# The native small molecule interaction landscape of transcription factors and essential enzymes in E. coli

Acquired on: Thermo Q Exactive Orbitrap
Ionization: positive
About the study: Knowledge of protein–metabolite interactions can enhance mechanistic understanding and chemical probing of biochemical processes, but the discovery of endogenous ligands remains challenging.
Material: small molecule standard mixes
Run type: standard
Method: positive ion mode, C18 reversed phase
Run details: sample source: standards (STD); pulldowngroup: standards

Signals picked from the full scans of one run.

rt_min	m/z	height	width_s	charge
5.86	193.131	4.0e4	17	-
5.86	273.206	3.7e4	5	-
5.86	498.902	3.6e4	14	-
5.86	389.341	3.4e4	13	-
5.86	461.362	3.0e4	12	-
5.86	367.210	2.9e4	16	-
5.88	702.537	1.8e5	10	1
5.88	283.175	1.1e5	28	-
5.88	237.221	9.7e4	80	-
5.88	365.268	9.7e4	10	-
5.88	575.413	9.6e4	9	1
5.88	271.206	8.8e4	7	-
5.88	371.228	5.7e4	30	-
5.88	790.589	4.0e4	6	-
5.88	405.285	3.9e4	41	-
5.88	354.291	3.4e4	19	-
5.88	275.237	3.2e4	14	-
5.88	155.107	3.1e4	77	-
5.89	658.510	3.0e5	10	1
5.89	399.308	2.8e5	11	1
5.89	394.353	2.3e5	11	-
5.89	355.282	2.0e5	13	1
5.89	377.326	1.9e5	11	1
5.89	239.149	1.7e5	13	-
5.89	421.352	1.3e5	9	-
5.89	746.563	9.3e4	10	1
5.89	253.253	5.1e4	29	-
5.91	487.361	2.8e5	11	1
5.91	403.248	1.7e5	7	-
5.91	531.387	1.5e5	11	1
5.91	465.379	7.8e4	11	-
5.91	158.964	7.6e4	6	-
5.91	350.327	6.7e4	9	-
5.91	457.257	6.3e4	7	-
5.91	789.720	6.1e4	4	-
5.91	619.439	5.8e4	9	-
5.91	327.202	5.6e4	33	-
5.91	333.300	5.6e4	14	-
5.93	300.290	8.1e4	5	-
5.93	509.405	4.4e4	7	-
5.93	319.263	2.9e4	21	-
5.95	338.342	2.3e5	7	1
5.95	439.357	8.6e4	4	-
5.95	259.242	5.7e4	6	-
5.95	287.237	4.7e4	21	-
5.95	251.237	4.4e4	76	-
5.95	335.237	3.8e4	4	-
5.95	377.305	3.8e4	63	-
5.95	409.253	3.7e4	12	-
5.95	192.979	2.7e4	8	-
5.96	429.248	3.4e4	13	-
5.96	457.370	3.4e4	12	-
5.98	409.115	2.6e5	5	1
5.98	313.077	2.3e5	5	-
5.98	300.061	2.0e5	5	-
5.98	225.043	1.7e5	8	-
5.98	298.082	1.6e5	5	-
5.98	301.059	1.3e5	6	-
5.98	297.046	1.2e5	5	-
5.98	241.038	9.0e4	7	-
5.98	404.159	7.5e4	6	-
5.98	239.059	7.2e4	12	-
5.98	227.022	6.8e4	7	-
5.98	312.290	6.6e4	5	-
5.98	282.050	6.0e4	4	-
5.98	224.063	5.1e4	7	-
5.98	424.310	4.7e4	8	-
5.98	313.256	4.1e4	68	-
5.98	433.367	4.0e4	49	-
5.98	170.096	3.5e4	81	-
5.98	179.143	3.3e4	15	-
6.00	198.140	1.9e5	5	-
6.00	278.246	1.5e5	5	-
6.00	445.120	1.5e5	18	1
6.00	353.287	1.4e5	51	-
6.00	332.331	8.0e4	17	-
6.00	335.257	5.5e4	101	-
6.00	429.089	5.5e4	21	-
6.00	239.076	4.8e4	8	-
6.00	226.180	3.4e4	68	-
6.00	295.153	2.8e4	35	-
6.02	353.341	1.6e5	10	-
6.02	375.325	6.0e4	18	-
6.02	281.138	4.1e4	11	-
6.02	491.372	3.6e4	26	-
6.03	427.304	1.2e5	14	-
6.03	295.263	5.2e4	60	-
6.03	604.406	4.5e4	5	-
6.05	387.311	7.1e4	4	-
6.05	323.294	3.8e4	6	-
6.07	381.206	1.8e5	8	-
6.07	415.321	5.6e4	34	-
6.09	379.282	1.0e5	15	-
6.09	315.162	9.8e4	9	-
6.09	405.335	7.7e4	18	-
6.09	282.222	5.9e4	28	-
6.09	970.553	5.5e4	4	-
6.09	321.278	5.3e4	105	-
6.09	285.221	4.3e4	5	-
6.10	433.331	6.5e4	21	-
6.10	477.356	4.2e4	12	-
6.10	437.363	4.0e4	38	-
6.10	383.202	3.8e4	6	-
6.10	251.164	3.4e4	21	-
6.12	628.499	2.5e5	12	1
6.12	435.345	2.3e5	12	1
6.12	453.398	1.9e5	11	-
6.12	297.261	1.1e5	66	-
6.12	716.553	9.7e4	11	-
6.12	377.341	6.7e4	11	-
6.12	303.232	5.5e4	9	-
6.12	421.368	5.4e4	43	-
6.12	502.378	4.9e4	6	-
6.12	326.378	4.9e4	10	-
6.12	381.372	4.7e4	7	-
6.12	365.304	4.5e4	85	-
6.12	512.504	4.1e4	42	-
6.12	479.372	4.0e4	15	-
6.12	255.159	3.8e4	85	-
6.12	177.055	3.6e4	84	-
6.12	210.972	3.3e4	8	-
6.14	395.295	2.2e5	76	1
6.14	415.236	2.0e5	6	-
6.14	408.368	1.9e5	11	1
6.14	351.251	1.4e5	13	-
6.14	378.266	1.4e5	6	-
6.14	346.331	1.4e5	10	-
6.14	373.311	1.4e5	7	-
6.14	393.278	1.2e5	8	-
6.14	270.279	1.2e5	14	-
6.14	159.699	1.1e5	6	-
6.14	337.292	1.1e5	6	-
6.14	435.204	1.0e5	5	-
6.14	444.217	1.0e5	5	-
6.14	397.273	1.0e5	9	-
6.14	221.226	9.7e4	6	-
6.14	458.232	9.6e4	5	1
6.14	529.177	9.1e4	5	-
6.14	423.270	8.7e4	8	-
6.14	531.134	8.6e4	5	-
6.14	453.191	8.5e4	7	-
6.14	335.237	8.2e4	5	-
6.14	430.213	7.7e4	5	-
6.14	388.322	7.2e4	4	-
6.14	712.644	6.6e4	4	-
6.14	589.427	6.2e4	9	-
6.14	301.216	6.1e4	8	-
6.14	760.578	5.6e4	12	-
6.14	273.221	5.2e4	25	-
6.14	411.290	4.3e4	72	-
6.14	223.133	3.9e4	48	-
6.14	347.294	3.9e4	18	-
6.14	479.393	3.5e4	11	-
6.14	467.280	3.5e4	5	-
6.14	658.442	3.4e4	13	-
6.15	672.526	1.6e5	11	1
6.15	429.214	1.6e5	5	-
6.15	367.226	1.2e5	8	-
6.15	545.402	9.1e4	12	-
6.15	441.394	7.9e4	14	-
6.15	683.616	7.5e4	4	-
6.15	413.198	7.2e4	6	-
6.15	689.568	7.1e4	5	-
6.15	423.383	6.5e4	12	-
6.15	425.305	6.3e4	13	-
6.15	364.342	6.1e4	12	-
6.15	192.979	5.1e4	5	-
6.15	347.315	4.6e4	9	-
6.15	479.409	4.6e4	22	-
6.15	421.312	4.4e4	42	-
6.15	291.195	3.3e4	56	-
6.17	413.324	2.2e5	12	1
6.17	501.376	1.8e5	12	-
6.17	391.341	1.4e5	15	-
6.17	247.242	1.0e5	19	-
6.17	435.383	5.2e4	22	-
6.17	391.321	4.9e4	62	-
6.17	519.402	4.0e4	19	-
6.17	305.136	3.8e4	62	-
6.17	193.159	3.4e4	31	-
6.19	304.261	2.1e5	11	-
6.19	369.298	1.8e5	14	1
6.19	435.368	8.6e4	14	-
6.19	628.195	7.1e4	4	-
6.19	303.289	6.7e4	8	-
6.19	449.325	4.0e4	63	-
6.19	417.372	3.6e4	7	-
6.19	547.491	3.4e4	16	-
6.21	403.282	2.8e5	6	-
6.21	261.258	5.8e4	13	-
6.21	463.377	5.4e4	24	-
6.21	205.195	4.1e4	7	-
6.21	469.390	3.9e4	11	-
6.22	441.321	3.0e5	6	1
6.22	493.388	5.3e4	34	-
6.22	590.390	5.0e4	22	-
6.22	235.133	4.0e4	109	-
6.22	513.233	4.0e4	27	-
6.22	253.180	3.8e4	14	-
6.22	479.373	3.4e4	8	-
